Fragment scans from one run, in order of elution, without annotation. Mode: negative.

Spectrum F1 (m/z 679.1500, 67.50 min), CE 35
471.740 : 3
475.901 : 3
573.458 : 4
621.380 : 2
633.409 : 3
635.296 : 100
660.459 : 7
661.510 : 8

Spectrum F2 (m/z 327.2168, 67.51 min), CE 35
97.120 : 2
157.062 : 10
165.119 : 2
171.067 : 44
181.066 : 10
183.169 : 4
185.121 : 7
197.054 : 18
199.085 : 6
201.152 : 99
209.026 : 3
213.123 : 5
223.077 : 8
229.274 : 5
243.222 : 4
263.180 : 4
265.236 : 10
273.325 : 8
281.174 : 5
283.248 : 10
291.302 : 61
309.247 : 100

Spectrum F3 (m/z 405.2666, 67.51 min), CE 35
275.180 : 3
305.337 : 2
341.400 : 23
359.306 : 100
362.791 : 2
387.168 : 12

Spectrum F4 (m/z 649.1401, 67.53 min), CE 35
318.035 : 6
443.434 : 4
457.054 : 4
465.468 : 38
466.342 : 3
483.521 : 12
484.457 : 2
552.824 : 6
557.510 : 3
562.054 : 5
578.585 : 3
590.391 : 4
604.152 : 11
604.949 : 5
606.255 : 100
614.020 : 2
618.337 : 6
622.368 : 2
628.097 : 7
631.233 : 3
632.822 : 9

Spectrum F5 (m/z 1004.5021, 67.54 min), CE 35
306.300 : 19
515.343 : 20
651.555 : 44
740.873 : 5
829.145 : 7
912.421 : 10
927.468 : 7
946.489 : 21
959.353 : 25
986.485 : 100
991.445 : 23

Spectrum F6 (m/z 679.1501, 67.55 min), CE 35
486.233 : 3
617.049 : 2
635.321 : 100
660.817 : 6

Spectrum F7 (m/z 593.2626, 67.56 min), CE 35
207.211 : 5
224.975 : 35
226.151 : 9
275.106 : 4
284.021 : 14
290.943 : 6
299.182 : 100
315.088 : 4
341.358 : 4
371.264 : 7
391.155 : 6
413.365 : 4
424.343 : 6
441.264 : 8
455.247 : 30
483.124 : 26
484.155 : 7
495.350 : 20
524.419 : 25
539.645 : 4
549.578 : 5
575.418 : 8

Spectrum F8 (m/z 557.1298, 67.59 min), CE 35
321.368 : 4
349.225 : 5
350.271 : 3
358.983 : 10
380.456 : 4
442.384 : 3
485.462 : 3
512.334 : 6
514.289 : 100
522.474 : 2
528.211 : 3
539.559 : 7
540.451 : 7

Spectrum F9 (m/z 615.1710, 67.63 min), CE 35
289.134 : 6
307.289 : 10
325.106 : 10
349.139 : 10
389.297 : 7
425.424 : 39
427.277 : 37
445.356 : 7
451.340 : 23
469.189 : 100
471.227 : 68
509.257 : 8
513.003 : 28
531.192 : 8
543.593 : 8
553.319 : 14
570.758 : 8
571.467 : 17
579.289 : 5
596.287 : 5
597.053 : 5
597.657 : 32

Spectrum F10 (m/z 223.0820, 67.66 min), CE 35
163.049 : 100
177.085 : 3
179.206 : 4
205.145 : 3

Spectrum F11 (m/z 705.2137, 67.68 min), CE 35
448.389 : 4
463.504 : 4
471.234 : 7
472.575 : 6
484.396 : 5
497.359 : 5
505.483 : 7
509.484 : 6
513.534 : 5
577.541 : 5
580.947 : 4
614.810 : 5
620.747 : 4
641.311 : 6
642.257 : 12
658.469 : 7
661.359 : 100
668.722 : 4
677.585 : 6
682.118 : 4
682.878 : 13
687.361 : 39

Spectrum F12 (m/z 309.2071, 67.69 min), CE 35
137.096 : 3
171.071 : 24
221.174 : 2
229.185 : 4
234.983 : 2
237.153 : 4
239.288 : 2
251.119 : 16
263.126 : 4
265.073 : 4
273.271 : 3
291.208 : 100

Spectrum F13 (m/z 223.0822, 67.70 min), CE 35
163.012 : 100
179.059 : 3
205.154 : 3

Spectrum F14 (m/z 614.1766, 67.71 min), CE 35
225.178 : 26
296.014 : 22
301.086 : 14
317.271 : 29
426.456 : 15
449.288 : 25
462.388 : 12
487.507 : 21
499.077 : 13
525.146 : 17
525.771 : 26
526.381 : 23
528.237 : 12
537.279 : 15
541.333 : 21
567.457 : 11
569.492 : 100
570.093 : 37
590.614 : 36
593.454 : 18
595.704 : 68
596.667 : 16

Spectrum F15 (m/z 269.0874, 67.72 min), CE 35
134.058 : 2
149.105 : 3
181.054 : 3
201.072 : 3
205.141 : 3
223.082 : 100
223.871 : 2
225.121 : 14
227.224 : 3
241.287 : 5
250.090 : 3
251.206 : 23
253.182 : 3

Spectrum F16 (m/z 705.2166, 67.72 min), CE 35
289.179 : 4
413.261 : 5
427.228 : 7
430.381 : 6
435.221 : 4
449.499 : 7
453.278 : 4
471.219 : 36
471.993 : 5
526.183 : 13
564.091 : 3
572.598 : 3
609.352 : 7
619.563 : 7
656.223 : 4
658.705 : 20
660.708 : 23
661.383 : 100
668.319 : 4
686.370 : 3
687.363 : 32
688.332 : 4

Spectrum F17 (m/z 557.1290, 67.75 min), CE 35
349.079 : 4
421.367 : 2
471.226 : 6
513.273 : 100
538.763 : 2
539.478 : 3

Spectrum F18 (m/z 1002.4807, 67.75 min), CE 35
283.049 : 8
306.164 : 100
334.843 : 3
349.179 : 11
562.161 : 6
605.644 : 9
638.335 : 7
721.418 : 6
722.501 : 19
791.678 : 6
872.553 : 5
915.432 : 16
939.542 : 6
949.700 : 6
958.270 : 56
984.730 : 33
987.749 : 4
999.408 : 10

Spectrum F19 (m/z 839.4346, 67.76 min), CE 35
249.294 : 17
253.133 : 8
266.201 : 12
284.235 : 49
410.213 : 5
428.287 : 9
484.322 : 9
485.196 : 10
502.400 : 100
506.404 : 4
520.220 : 20
567.065 : 4
586.153 : 4
587.368 : 6
589.233 : 4
593.455 : 5
607.424 : 23
692.482 : 6
731.048 : 6
752.556 : 10
796.334 : 13
821.459 : 7

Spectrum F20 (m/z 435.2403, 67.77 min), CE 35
207.254 : 5
213.232 : 7
234.103 : 13
321.222 : 9
323.130 : 5
332.960 : 6
345.102 : 12
346.247 : 5
347.388 : 11
351.193 : 6
353.390 : 39
355.171 : 5
361.439 : 8
363.214 : 9
370.181 : 8
371.820 : 13
389.062 : 100
389.693 : 5
391.293 : 24
399.334 : 9
416.952 : 17
418.449 : 6

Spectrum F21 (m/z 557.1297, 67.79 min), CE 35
471.397 : 3
513.157 : 100

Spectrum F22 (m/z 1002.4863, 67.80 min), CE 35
288.134 : 8
306.157 : 100
644.231 : 15
721.035 : 9
722.034 : 7
725.970 : 11
776.522 : 8
900.443 : 8
913.787 : 7
921.836 : 12
940.678 : 33
958.793 : 11
983.254 : 11
984.547 : 13

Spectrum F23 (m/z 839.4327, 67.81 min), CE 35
249.171 : 20
253.161 : 11
266.321 : 10
284.167 : 100
371.306 : 15
410.208 : 15
485.342 : 11
502.311 : 88
520.391 : 89
551.099 : 7
587.399 : 7
588.901 : 8
593.307 : 7
607.278 : 30
611.739 : 6
633.450 : 12
637.816 : 11
752.225 : 76
761.824 : 16
792.624 : 10
795.397 : 10
821.006 : 6

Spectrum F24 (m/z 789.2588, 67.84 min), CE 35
309.222 : 13
363.243 : 13
397.336 : 17
427.345 : 7
457.402 : 32
471.449 : 14
509.399 : 15
528.601 : 9
605.674 : 39
624.958 : 15
677.642 : 17
702.569 : 16
704.903 : 15
708.731 : 8
732.749 : 10
742.727 : 14
743.370 : 22
745.591 : 7
753.600 : 11
761.535 : 6
770.888 : 100
771.749 : 29

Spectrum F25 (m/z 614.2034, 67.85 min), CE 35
224.921 : 9
242.989 : 12
270.136 : 6
305.272 : 9
306.331 : 8
317.230 : 24
333.295 : 7
354.228 : 11
401.349 : 9
497.557 : 9
514.399 : 7
524.445 : 25
530.037 : 31
549.862 : 12
555.516 : 12
567.352 : 7
569.276 : 42
570.487 : 100
578.271 : 47
581.294 : 10
595.407 : 41
596.374 : 45

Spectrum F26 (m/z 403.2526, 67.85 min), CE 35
134.949 : 7
143.177 : 6
191.065 : 6
197.039 : 5
241.250 : 7
259.232 : 7
271.025 : 6
275.326 : 6
309.188 : 5
311.249 : 5
322.957 : 4
327.232 : 17
339.348 : 87
341.976 : 6
349.266 : 7
356.760 : 28
357.401 : 100
359.198 : 29
371.293 : 35
373.402 : 8
375.092 : 8
385.233 : 56

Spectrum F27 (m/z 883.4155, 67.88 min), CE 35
282.982 : 18
325.136 : 16
333.870 : 28
485.460 : 21
494.933 : 74
499.436 : 11
545.177 : 32
564.208 : 13
605.391 : 34
628.499 : 12
781.225 : 47
785.493 : 24
832.067 : 27
833.724 : 36
836.850 : 63
838.260 : 33
839.405 : 40
840.673 : 48
841.866 : 100
861.781 : 18
863.881 : 19
865.197 : 52

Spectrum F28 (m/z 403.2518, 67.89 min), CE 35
152.867 : 4
179.183 : 4
187.036 : 4
215.225 : 14
227.251 : 3
263.229 : 4
290.236 : 3
291.364 : 3
317.112 : 11
319.242 : 5
327.304 : 3
332.785 : 12
335.078 : 13
339.262 : 62
357.143 : 100
359.322 : 9
367.054 : 6
371.241 : 43
375.006 : 15
385.314 : 34
386.004 : 13
389.184 : 6

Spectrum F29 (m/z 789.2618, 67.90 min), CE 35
373.357 : 6
385.355 : 18
407.293 : 6
457.404 : 15
458.735 : 32
479.195 : 7
484.243 : 8
545.244 : 12
553.224 : 8
681.317 : 7
692.415 : 8
693.220 : 11
700.983 : 7
709.564 : 52
726.995 : 10
731.359 : 7
735.785 : 9
745.109 : 31
745.745 : 19
756.452 : 7
757.353 : 22
771.347 : 100

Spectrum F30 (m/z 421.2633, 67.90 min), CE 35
179.142 : 3
185.121 : 4
199.238 : 10
285.336 : 3
301.076 : 4
327.305 : 10
329.167 : 3
335.232 : 3
338.790 : 3
339.422 : 36
343.406 : 7
357.372 : 100
361.212 : 3
363.132 : 4
365.401 : 3
375.217 : 40
377.331 : 30
385.287 : 2
403.293 : 11
404.275 : 7
405.922 : 10

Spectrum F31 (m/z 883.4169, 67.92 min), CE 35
329.678 : 58
337.251 : 18
415.424 : 76
418.291 : 47
470.355 : 24
473.237 : 27
545.349 : 43
563.151 : 100
571.352 : 35
574.246 : 29
653.121 : 32
730.722 : 23
754.308 : 15
756.056 : 32
773.014 : 21
783.516 : 20
791.188 : 31
837.235 : 94
839.377 : 81
847.672 : 34
851.213 : 42
859.685 : 14

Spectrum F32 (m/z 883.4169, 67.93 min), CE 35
470.377 : 19
564.762 : 20
577.612 : 26
603.070 : 39
611.672 : 60
614.397 : 100
630.235 : 47
738.832 : 37
782.897 : 96
796.572 : 65
838.734 : 39
848.075 : 62
865.168 : 57
866.256 : 89

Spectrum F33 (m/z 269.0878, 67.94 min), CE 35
149.089 : 3
150.901 : 2
180.990 : 3
185.079 : 4
201.136 : 7
207.199 : 6
223.098 : 100
225.188 : 16
226.068 : 3
227.264 : 6
241.258 : 5
251.209 : 27

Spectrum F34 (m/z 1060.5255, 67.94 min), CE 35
306.057 : 100
452.409 : 14
532.487 : 5
633.632 : 3
661.512 : 6
931.297 : 8
976.836 : 30
984.635 : 9
998.610 : 19
1006.846 : 4
1013.908 : 12
1024.767 : 27
1042.372 : 86
1042.987 : 24

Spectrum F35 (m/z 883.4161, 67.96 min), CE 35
291.027 : 26
312.108 : 17
449.341 : 14
460.465 : 63
557.106 : 13
608.697 : 26
617.822 : 46
676.461 : 21
679.472 : 22
720.195 : 32
754.314 : 58
755.483 : 64
780.359 : 21
795.087 : 20
800.897 : 69
837.671 : 44
840.375 : 30
842.217 : 81
844.294 : 13
852.596 : 34
862.060 : 20
866.316 : 100

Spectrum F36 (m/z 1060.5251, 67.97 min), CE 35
306.074 : 19
373.968 : 5
657.930 : 10
667.479 : 12
751.693 : 10
787.626 : 15
808.229 : 18
869.624 : 10
885.270 : 23
980.769 : 17
984.473 : 9
998.200 : 39
1002.977 : 18
1006.171 : 11
1015.158 : 31
1016.123 : 11
1024.579 : 83
1038.654 : 100
1042.653 : 26

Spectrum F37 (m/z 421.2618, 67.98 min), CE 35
160.814 : 7
173.167 : 4
238.958 : 9
288.970 : 9
321.186 : 9
323.191 : 10
325.216 : 57
329.330 : 11
333.113 : 8
337.055 : 8
339.227 : 23
341.058 : 18
352.954 : 5
357.309 : 100
375.099 : 79
377.263 : 21
378.101 : 7
383.154 : 9
384.928 : 15
389.337 : 4
403.296 : 42
415.398 : 6

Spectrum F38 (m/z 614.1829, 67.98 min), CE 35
243.179 : 10
255.867 : 17
299.268 : 15
385.885 : 14
395.452 : 33
411.411 : 14
428.404 : 18
444.093 : 22
457.127 : 30
480.032 : 15
518.185 : 35
519.447 : 18
551.140 : 23
553.541 : 19
567.304 : 12
569.506 : 42
570.312 : 34
590.860 : 18
593.543 : 14
595.211 : 100
596.207 : 65
597.641 : 28

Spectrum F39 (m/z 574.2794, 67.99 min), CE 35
178.882 : 3
180.234 : 3
288.137 : 5
306.189 : 100
410.080 : 3
438.249 : 2
473.318 : 6
496.099 : 4
500.237 : 3
514.218 : 2
528.184 : 3
530.404 : 3
555.474 : 9
556.329 : 3

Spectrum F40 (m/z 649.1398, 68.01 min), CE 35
603.104 : 2
604.132 : 5
605.362 : 100
612.896 : 3
630.679 : 2
631.485 : 4

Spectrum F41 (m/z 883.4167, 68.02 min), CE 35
326.771 : 22
387.256 : 12
487.259 : 17
554.283 : 26
655.504 : 16
683.458 : 22
711.219 : 10
714.829 : 10
743.156 : 39
754.793 : 12
773.459 : 23
781.646 : 68
795.108 : 12
798.763 : 8
801.533 : 9
816.634 : 8
823.395 : 16
837.659 : 23
853.566 : 23
855.198 : 53
867.629 : 100
879.978 : 45

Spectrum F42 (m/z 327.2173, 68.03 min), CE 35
157.118 : 15
171.167 : 6
181.174 : 4
183.089 : 5
185.120 : 2
197.149 : 29
199.147 : 3
201.139 : 30
208.979 : 5
213.200 : 3
227.188 : 5
247.231 : 3
265.261 : 9
273.328 : 3
283.292 : 6
291.285 : 35
309.321 : 100

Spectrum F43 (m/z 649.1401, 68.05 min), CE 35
333.256 : 2
546.406 : 2
603.033 : 3
605.257 : 100
617.678 : 3
619.844 : 2
630.959 : 5

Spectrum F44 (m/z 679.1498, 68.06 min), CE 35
416.222 : 2
603.579 : 3
605.344 : 4
633.522 : 4
635.213 : 100
646.252 : 3
653.485 : 2
660.340 : 5
661.145 : 6

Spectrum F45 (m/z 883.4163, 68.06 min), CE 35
315.319 : 7
502.186 : 69
545.687 : 69
565.735 : 46
576.906 : 22
714.275 : 5
732.330 : 9
784.287 : 25
801.194 : 28
813.295 : 9
817.290 : 11
823.370 : 81
837.622 : 41
847.736 : 17
855.503 : 100
866.960 : 30
867.802 : 27

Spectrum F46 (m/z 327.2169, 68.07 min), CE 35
157.191 : 8
165.142 : 3
171.202 : 4
181.174 : 2
185.095 : 7
187.098 : 2
197.179 : 20
199.028 : 3
201.032 : 27
209.158 : 3
211.059 : 3
223.222 : 4
227.181 : 4
229.193 : 4
247.128 : 2
265.187 : 3
267.312 : 2
281.165 : 4
283.236 : 6
291.335 : 33
299.274 : 2
309.291 : 100

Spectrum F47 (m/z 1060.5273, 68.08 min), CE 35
306.187 : 100
539.280 : 20
649.594 : 10
667.547 : 4
719.281 : 4
752.708 : 5
754.314 : 27
757.452 : 5
795.441 : 15
875.164 : 9
932.704 : 25
971.714 : 18
981.218 : 7
999.584 : 43
1006.838 : 23
1015.952 : 37
1017.777 : 8
1019.659 : 10
1038.755 : 31
1042.790 : 8
1043.683 : 53
1046.179 : 9

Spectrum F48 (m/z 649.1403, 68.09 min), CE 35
283.187 : 2
319.315 : 2
323.349 : 2
353.347 : 2
401.748 : 10
460.512 : 5
463.479 : 3
464.367 : 4
465.497 : 10
466.714 : 2
469.448 : 3
503.818 : 5
547.230 : 5
602.874 : 4
603.992 : 18
604.608 : 4
606.344 : 100
619.169 : 5
622.304 : 2
631.350 : 10
636.139 : 10

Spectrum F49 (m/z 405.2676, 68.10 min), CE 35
341.346 : 25
359.235 : 100
373.127 : 6
377.445 : 2
387.260 : 9

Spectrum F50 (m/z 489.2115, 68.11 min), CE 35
207.096 : 7
219.147 : 8
241.303 : 18
273.095 : 12
274.065 : 9
307.268 : 9
317.068 : 7
327.693 : 10
346.235 : 10
373.391 : 9
374.823 : 14
381.031 : 23
393.687 : 33
401.217 : 19
409.684 : 16
442.311 : 21
443.348 : 93
451.276 : 17
454.425 : 100
461.652 : 11
470.478 : 27
471.333 : 22

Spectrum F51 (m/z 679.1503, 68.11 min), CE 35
472.017 : 2
549.535 : 2
607.734 : 2
633.332 : 3
635.297 : 100
660.580 : 4
661.298 : 3

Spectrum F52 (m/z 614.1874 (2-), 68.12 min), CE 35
243.147 : 23
289.471 : 28
416.483 : 32
417.385 : 20
418.586 : 23
432.255 : 28
440.430 : 41
449.443 : 58
496.519 : 29
507.610 : 29
530.671 : 31
539.267 : 23
565.591 : 64
567.354 : 42
569.370 : 29
570.041 : 28
571.559 : 30
574.946 : 20
593.474 : 32
595.485 : 100
596.335 : 64
771.252 : 42

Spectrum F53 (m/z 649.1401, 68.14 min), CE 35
340.031 : 3
370.158 : 3
372.175 : 3
449.246 : 4
465.357 : 9
466.389 : 4
469.188 : 5
474.458 : 5
476.237 : 5
569.029 : 4
572.324 : 4
574.341 : 11
588.857 : 6
599.694 : 3
603.339 : 3
604.490 : 15
605.401 : 6
606.367 : 100
614.403 : 3
628.308 : 5
631.331 : 16
641.438 : 3

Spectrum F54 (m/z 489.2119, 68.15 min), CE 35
173.794 : 13
185.199 : 10
241.227 : 17
303.178 : 11
314.969 : 20
315.850 : 16
321.203 : 14
378.754 : 30
381.160 : 45
383.295 : 16
393.201 : 14
399.425 : 26
428.524 : 50
442.891 : 100
443.513 : 36
452.419 : 29
453.698 : 22
454.528 : 39
469.237 : 15
470.315 : 10
471.298 : 49
475.279 : 25

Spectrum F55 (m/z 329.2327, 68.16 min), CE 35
139.082 : 2
155.183 : 3
171.060 : 12
185.061 : 3
197.183 : 4
198.955 : 5
201.185 : 7
211.137 : 9
213.202 : 6
229.256 : 12
231.196 : 2
235.161 : 3
242.975 : 3
249.282 : 3
255.005 : 3
283.106 : 3
285.088 : 7
291.130 : 8
293.289 : 24
309.272 : 17
311.353 : 100
313.217 : 2

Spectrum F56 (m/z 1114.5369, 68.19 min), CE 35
593.144 : 33
673.406 : 77
733.564 : 100
824.449 : 100
845.801 : 89
1040.475 : 30
1044.866 : 38
1070.055 : 43
1096.437 : 68

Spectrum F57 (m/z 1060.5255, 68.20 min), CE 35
306.078 : 29
489.190 : 7
685.389 : 10
725.360 : 23
761.847 : 17
931.578 : 7
937.789 : 9
961.959 : 17
998.467 : 21
999.701 : 30
1015.583 : 35
1043.633 : 100

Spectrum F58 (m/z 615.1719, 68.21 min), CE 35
306.954 : 12
325.384 : 21
349.238 : 11
389.204 : 12
425.186 : 19
427.371 : 29
445.866 : 6
451.221 : 26
469.237 : 100
471.160 : 99
490.213 : 7
509.001 : 16
511.435 : 6
513.212 : 17
553.446 : 16
566.257 : 9
570.463 : 38
571.309 : 17
579.527 : 33
592.664 : 14
596.325 : 15
597.242 : 19

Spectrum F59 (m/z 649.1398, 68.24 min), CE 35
249.107 : 17
260.849 : 8
264.077 : 5
325.151 : 22
365.007 : 19
402.320 : 7
431.025 : 6
434.211 : 29
465.692 : 5
503.283 : 14
537.327 : 6
549.044 : 9
549.873 : 7
552.376 : 16
575.466 : 21
604.518 : 38
605.313 : 49
607.226 : 100
615.753 : 7
621.288 : 7
633.561 : 20
635.992 : 10

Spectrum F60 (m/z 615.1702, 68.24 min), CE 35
307.197 : 22
323.190 : 10
325.190 : 7
348.891 : 16
389.136 : 6
425.323 : 11
427.222 : 25
445.334 : 10
451.223 : 23
469.282 : 78
471.205 : 100
474.213 : 8
490.183 : 9
513.271 : 23
525.062 : 7
552.937 : 10
555.349 : 7
570.685 : 19
571.403 : 29
579.179 : 20
586.019 : 7
597.454 : 9

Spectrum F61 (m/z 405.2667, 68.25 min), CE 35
320.958 : 3
327.236 : 4
341.300 : 39
341.933 : 2
358.702 : 10
359.355 : 100
361.200 : 4
373.141 : 4
387.235 : 22
389.478 : 4

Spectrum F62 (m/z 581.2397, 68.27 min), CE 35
239.199 : 4
285.256 : 19
537.267 : 100

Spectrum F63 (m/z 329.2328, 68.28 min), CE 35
155.093 : 6
157.134 : 3
171.012 : 17
184.986 : 4
199.250 : 3
201.108 : 16
211.192 : 7
213.154 : 11
227.195 : 3
229.060 : 3
283.169 : 2
285.219 : 6
293.327 : 27
309.327 : 17
311.275 : 100
312.361 : 2

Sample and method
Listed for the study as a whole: Petroselinum crispum, blank sample
Acquired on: LTQ-FT (Thermo Fisher Scientific)
Run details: cultivar: Paramount; tissue: shoot; treatment: cultivation shelf grown; organism: Petroselinum crispum
Project: LC-MS analysis of parsley
